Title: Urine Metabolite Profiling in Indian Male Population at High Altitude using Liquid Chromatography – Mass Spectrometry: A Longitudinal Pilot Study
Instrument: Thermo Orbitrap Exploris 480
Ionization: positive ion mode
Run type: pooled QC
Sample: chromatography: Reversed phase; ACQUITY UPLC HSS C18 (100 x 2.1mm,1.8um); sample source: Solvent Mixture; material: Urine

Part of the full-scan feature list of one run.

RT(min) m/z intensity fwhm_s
7.06 149.0599 5.7e6 4
7.06 428.1922 5.3e6 7
7.06 347.2219 4.8e6 4
7.06 534.2918 4.7e6 5
7.06 425.1815 4.5e6 9
7.06 325.2016 4.1e6 20
7.06 374.2179 3.2e6 7
7.06 355.2121 2.8e6 29
7.08 322.1651 1.4e7 4
7.08 398.2545 9.5e6 8
7.08 494.2393 8.6e6 7
7.08 532.2217 8.6e6 4
7.08 500.2860 7.8e6 5
7.08 215.1434 6.8e6 6
7.08 424.2184 6.1e6 5
7.08 247.1333 5.7e6 8
7.08 574.1960 3.3e6 13
7.08 461.2391 2.5e6 16
7.09 462.2341 1.5e7 4
7.09 634.3801 6.9e6 4
7.09 382.2595 6.4e6 14
7.09 283.1696 2.3e6 10
7.11 213.1488 1.3e7 6
7.11 295.1656 1.1e7 7
7.11 273.1814 9.3e6 4
7.11 527.2861 7.6e6 5
7.11 313.2117 6.7e6 4
7.11 310.1824 6.0e6 5
7.11 335.2223 5.4e6 7
7.11 342.2279 5.1e6 13
7.11 270.1528 4.9e6 6
7.11 177.1276 4.6e6 10
7.11 317.2113 3.4e6 7
7.11 505.2401 3.3e6 5
7.11 159.1170 3.3e6 30
7.11 500.2500 2.7e6 9
7.11 388.2701 2.4e6 4
7.12 511.2841 9.8e6 4
7.12 332.2438 9.3e6 5
7.12 360.2751 8.3e6 6
7.12 529.2948 7.6e6 4
7.12 446.2029 6.7e6 7
7.12 334.2017 5.5e6 5
7.12 207.1019 4.6e6 6
7.12 373.1861 3.5e6 7
7.12 503.2244 2.5e6 10
7.12 145.1014 2.4e6 22
7.12 161.0963 2.4e6 24
7.12 355.1759 2.2e6 6
7.14 416.1560 1.7e7 5
7.14 472.2186 1.5e7 4
7.14 460.2186 1.0e7 5
7.14 239.1646 9.9e6 26
7.14 415.1971 9.3e6 5
7.14 268.1006 7.1e6 4
7.14 403.1607 6.2e6 4
7.14 453.2105 4.6e6 7
7.14 241.1439 3.8e6 6
7.14 361.1863 3.5e6 4
7.14 233.1209 2.9e6 4
7.14 405.1333 2.5e6 4
7.14 189.0913 2.3e6 7
7.16 404.1923 1.9e7 7
7.16 292.1582 1.0e7 6
7.16 501.2636 5.7e6 4
7.16 476.1924 5.5e6 6
7.16 471.2347 5.4e6 7
7.16 261.1853 4.0e6 5
7.16 352.2125 3.5e6 12
7.16 492.2809 2.9e6 8
7.16 487.2544 2.6e6 17
7.16 229.1438 2.1e6 8
7.16 385.2228 2.1e6 7
7.17 546.2553 1.9e7 5
7.17 145.0650 8.8e6 4
7.17 478.2080 6.8e6 5
7.17 473.2390 6.4e6 5
7.17 220.0972 6.3e6 5
7.17 544.3126 6.3e6 4
7.17 372.2751 6.1e6 3
7.17 466.3172 5.9e6 4
7.17 295.1543 5.0e6 7
7.17 558.2917 3.7e6 4
7.17 353.1964 3.7e6 9
7.17 477.2629 3.5e6 6
7.17 316.2123 3.1e6 6
7.17 589.2612 3.1e6 5
7.17 277.1438 2.9e6 6
7.17 642.3490 2.7e6 10
7.19 435.2233 1.7e7 4
7.19 399.2021 1.2e7 6
7.19 498.2705 1.1e7 4
7.19 241.1802 1.0e7 4
7.19 261.1125 5.9e6 4
7.19 295.2270 5.4e6 13
7.19 279.1231 5.2e6 4
7.19 471.2597 5.0e6 5
7.19 507.2810 4.5e6 5
7.19 185.1175 4.2e6 9
7.19 532.3127 3.8e6 6
7.19 645.3842 3.5e6 4
7.19 541.2765 3.0e6 4
7.19 335.1860 2.8e6 8
7.19 369.1914 2.8e6 6
7.19 293.2117 2.7e6 21
7.19 177.1641 2.6e6 8
7.19 381.1916 2.6e6 7
7.19 562.3232 2.4e6 9
7.21 243.1595 8.4e6 5
7.21 408.2236 8.0e6 8
7.21 153.1276 7.3e6 4
7.21 490.2080 5.9e6 5
7.21 430.2444 5.9e6 10
7.21 313.2375 5.4e6 6
7.21 247.1696 5.1e6 10
7.21 263.1282 4.8e6 5
7.21 682.3829 4.4e6 4
7.21 265.1802 4.3e6 42
7.21 387.2021 4.2e6 4
7.21 281.1387 3.8e6 5
7.21 273.1854 3.0e6 11
7.21 275.2010 2.8e6 24
7.21 392.1923 2.8e6 7
7.21 451.2291 2.2e6 10
7.22 388.1333 1.3e7 3
7.22 245.1176 1.3e7 5
7.22 764.4070 1.2e7 4
7.22 272.1684 1.1e7 5
7.22 201.1641 1.0e7 9
7.22 237.1853 9.1e6 5
7.22 303.2315 8.5e6 4
7.22 395.2073 6.2e6 5
7.22 255.1418 4.9e6 4
7.22 390.2317 4.5e6 4
7.22 506.2056 4.4e6 4
7.22 424.2186 4.3e6 4
7.22 298.1654 3.3e6 5
7.22 357.1914 3.2e6 7
7.22 135.1170 3.1e6 6
7.22 375.2020 3.0e6 7
7.22 516.3177 2.9e6 5
7.22 324.1808 2.7e6 4
7.24 448.2186 1.4e7 11
7.24 201.0549 1.2e7 4
7.24 413.1816 5.3e6 8
7.24 292.1946 5.0e6 3
7.24 500.2136 4.1e6 4
7.24 480.2253 3.1e6 10
7.24 544.2759 2.8e6 12
7.24 498.2345 2.0e6 6
7.24 492.2449 2.0e6 17
7.25 529.2401 1.9e7 4
7.25 119.0857 1.6e7 5
7.25 504.2812 1.4e7 6
7.25 465.2492 1.0e7 5
7.25 451.1946 9.5e6 5
7.25 427.1973 7.1e6 5
7.25 179.1069 6.4e6 7
7.25 397.1865 4.5e6 12
7.25 492.2237 4.2e6 8
7.25 297.1702 3.8e6 9
7.25 474.2707 3.4e6 5
7.25 315.1806 3.0e6 6
7.25 221.1209 2.9e6 4
7.25 491.1899 2.6e6 3
7.25 275.1647 2.6e6 14
7.25 293.1753 2.4e6 30
7.25 295.2021 2.3e6 5
7.25 445.2270 2.1e6 5
7.25 245.1540 2.1e6 38
7.25 439.1963 2.0e6 26
7.27 306.1375 2.0e7 5
7.27 534.3283 1.7e7 5
7.27 360.2752 1.0e7 4
7.27 156.1385 9.9e6 3
7.27 253.1439 9.3e6 5
7.27 277.2166 9.1e6 9
7.27 370.1690 8.7e6 7
7.27 114.1279 7.3e6 4
7.27 251.1645 6.3e6 6
7.27 184.1335 5.2e6 3
7.27 214.1441 5.1e6 4
7.27 288.1268 4.8e6 5
7.27 420.2238 4.4e6 6
7.27 247.1333 4.3e6 10
7.27 428.3014 4.3e6 3
7.27 177.0913 3.5e6 5
7.27 443.2285 3.4e6 11
7.27 531.2811 2.6e6 9
7.27 280.1912 2.6e6 4
7.27 546.2918 2.4e6 17
7.27 309.1701 2.2e6 12
7.27 435.2426 2.2e6 13
7.29 478.2655 1.3e7 12
7.29 277.1803 9.8e6 4
7.29 531.2559 9.1e6 4
7.29 432.2237 8.5e6 11
7.29 310.1654 6.0e6 4
7.29 286.1655 5.0e6 4
7.29 298.2017 4.7e6 5
7.29 263.1646 3.7e6 28
7.29 295.1909 3.1e6 16
7.29 351.2172 2.9e6 34
7.29 261.1489 2.8e6 8
7.29 215.1645 2.7e6 11
7.30 524.3074 1.2e7 6
7.30 251.1283 9.8e6 5
7.30 296.1862 8.4e6 4
7.30 255.1595 7.3e6 11
7.30 233.1176 7.2e6 4
7.30 616.3696 6.7e6 4
7.30 474.2342 5.7e6 6
7.30 389.2179 5.3e6 7
7.30 305.2116 4.6e6 4
7.30 371.2072 3.9e6 9
7.30 369.2279 3.8e6 27
7.30 550.3232 3.4e6 9
7.30 314.1426 3.2e6 4
7.30 345.2393 2.8e6 5
7.30 352.1584 2.7e6 4
7.30 516.2809 2.5e6 7
7.30 391.1972 2.5e6 7
7.30 207.1383 2.4e6 20
7.32 246.2432 1.7e7 4
7.32 446.2393 1.7e7 5
7.32 596.3802 1.5e7 4
7.32 301.2166 1.2e7 5
7.32 530.2970 1.1e7 5
7.32 358.1690 1.1e7 5
7.32 204.0869 5.7e6 5
7.32 319.2271 4.6e6 15
7.32 393.1916 4.0e6 7
7.32 425.1815 3.9e6 8
7.32 477.2477 3.2e6 6
7.32 226.3729 3.1e6 10
7.32 271.2061 2.5e6 4
7.32 397.2228 2.5e6 27
7.32 588.3750 2.2e6 5
7.32 422.2393 2.2e6 7
7.33 483.1981 1.1e7 4
7.33 508.2219 5.2e6 4
7.33 436.2185 3.7e6 17
7.33 355.2636 3.6e6 7
7.33 367.2120 3.2e6 14
7.33 189.1641 3.0e6 8
7.33 426.2859 3.0e6 11
7.33 402.2494 2.8e6 8
7.35 615.3745 2.0e7 4
7.35 632.4012 1.4e7 4
7.35 454.2655 1.3e7 5
7.35 221.1539 1.2e7 25
7.35 419.2283 1.1e7 5
7.35 401.2179 9.9e6 5
7.35 415.1970 9.8e6 5
7.35 437.2390 9.1e6 5
7.35 442.2080 9.0e6 5
7.35 147.0807 6.9e6 7
7.35 597.3642 6.8e6 4
7.35 222.1128 6.3e6 6
7.35 675.4071 5.7e6 3
7.35 307.1909 5.1e6 8
7.35 225.1853 4.6e6 6
7.35 207.1747 4.4e6 5
7.35 371.2435 3.4e6 21
7.35 289.1802 3.2e6 6
7.35 305.1790 3.2e6 5
7.35 385.2228 3.0e6 14
7.35 459.2217 2.9e6 6
7.35 299.1859 2.7e6 24
7.35 261.2064 2.5e6 4
7.35 506.2605 2.5e6 9
7.35 288.1600 2.4e6 5
7.37 528.3175 1.2e7 7
7.37 249.1489 8.1e6 6
7.37 518.2964 7.7e6 8
7.37 511.2912 7.0e6 4
7.37 231.1383 5.0e6 8
7.37 384.1848 5.0e6 5
7.37 571.3232 4.9e6 7
7.37 386.2908 4.2e6 7
7.37 469.2189 3.7e6 4
7.37 281.1751 3.6e6 47
7.37 456.2235 3.2e6 3
7.37 229.1438 2.9e6 8
7.37 460.1822 2.6e6 4
7.38 406.2080 1.4e7 7
7.38 318.1739 6.4e6 7
7.38 426.1952 5.1e6 5
7.38 398.2003 5.1e6 5
7.38 463.2548 4.5e6 9
7.38 352.2124 4.1e6 6
7.38 517.3019 3.2e6 11
7.38 315.1959 3.1e6 8
7.40 354.1012 1.9e7 6
7.40 548.3075 8.1e6 8
7.40 438.2342 6.4e6 5
7.40 273.1701 4.9e6 7
7.40 567.3172 3.6e6 4
7.40 487.2547 3.1e6 6
7.40 162.0222 2.1e6 4
7.40 277.1439 2.1e6 4
7.40 313.2015 2.1e6 23
7.42 495.2234 1.9e7 5
7.42 602.3543 1.5e7 5
7.42 629.3899 1.4e7 5
7.42 572.2710 1.3e7 4
7.42 163.0756 1.0e7 5
7.42 382.2595 8.4e6 11
7.42 321.1815 8.0e6 5
7.42 428.3014 7.5e6 5
7.42 319.1908 6.2e6 5
7.42 643.3811 6.1e6 4
7.42 318.1379 5.8e6 5
7.42 557.2713 5.8e6 4
7.42 269.2269 5.0e6 5
7.42 373.2743 4.3e6 4
7.42 373.2228 3.9e6 5
7.42 179.1433 3.7e6 14
7.42 161.1327 3.5e6 8
7.42 379.2122 3.5e6 11
7.42 287.2374 3.4e6 9
7.42 516.2448 3.4e6 6
7.42 530.2603 3.4e6 5
7.42 586.3593 3.2e6 5
7.43 274.2381 1.3e7 3
7.43 298.1840 1.2e7 5
7.43 626.3537 1.0e7 5
7.43 532.3126 7.4e6 6
7.43 253.1802 6.5e6 5
7.43 311.1970 6.0e6 4
7.43 135.0806 5.2e6 4
7.43 463.2697 3.8e6 5
7.43 682.3627 3.6e6 6
7.43 489.2447 2.4e6 4
7.43 522.2454 2.4e6 7
7.45 445.2440 9.0e6 9
7.45 555.3284 8.9e6 4
7.45 318.2102 7.4e6 7
7.45 523.2869 6.0e6 5
7.45 530.3334 5.2e6 6
7.45 477.2857 4.6e6 4
7.45 267.1596 4.5e6 5
7.45 433.2592 3.8e6 4
7.45 466.1981 3.4e6 3
7.45 454.2445 3.1e6 4
7.45 269.2115 3.0e6 16
7.45 485.2369 2.9e6 6
7.45 340.1947 2.7e6 4
7.45 226.1442 2.3e6 4
7.45 287.2222 2.2e6 14
7.46 428.2288 1.5e7 7
7.46 219.1747 1.3e7 6
7.46 215.1434 1.1e7 6
7.46 405.2643 9.3e6 4
7.46 431.1684 8.2e6 5
7.46 466.3172 6.9e6 5
7.46 251.2010 3.9e6 9
7.46 325.1763 3.6e6 4
7.46 394.2232 3.1e6 4
7.46 360.1847 2.7e6 4
7.46 448.3067 2.4e6 6
7.46 187.1484 2.3e6 9
7.46 412.2856 2.2e6 6
7.48 356.2438 1.8e7 5
7.48 436.2550 1.4e7 10
7.48 485.2139 1.0e7 4
7.48 434.2393 9.0e6 20
7.48 529.2949 7.7e6 4
7.48 241.1802 7.2e6 7
7.48 417.2130 7.1e6 5
7.48 249.1853 5.8e6 11
7.48 121.1014 4.8e6 5
7.48 149.0963 4.5e6 5
7.48 502.2656 4.2e6 4
7.48 337.2128 3.8e6 4
7.48 460.2550 3.0e6 12
7.48 430.2961 2.5e6 5
7.48 441.2116 2.4e6 16
7.48 479.2600 2.3e6 10
7.48 381.2279 2.2e6 25
7.48 334.1691 2.1e6 7
7.48 689.4226 2.1e6 4
7.48 473.2501 2.0e6 5
7.50 323.1970 1.9e7 6
7.50 487.2295 1.0e7 6
7.50 323.2586 9.9e6 5
7.50 493.2441 8.3e6 4
7.50 646.4169 8.2e6 6
7.50 305.2480 7.3e6 4
7.50 302.1967 6.6e6 4
7.50 284.1861 5.5e6 4
7.50 306.1741 5.3e6 4
7.50 317.2117 4.0e6 5
7.50 333.2277 3.7e6 3
7.50 256.1912 3.6e6 6
7.50 263.2122 3.4e6 4
7.50 325.2742 3.3e6 8
7.50 528.2642 3.0e6 4
7.50 519.3176 2.8e6 9
7.50 341.2692 2.5e6 8
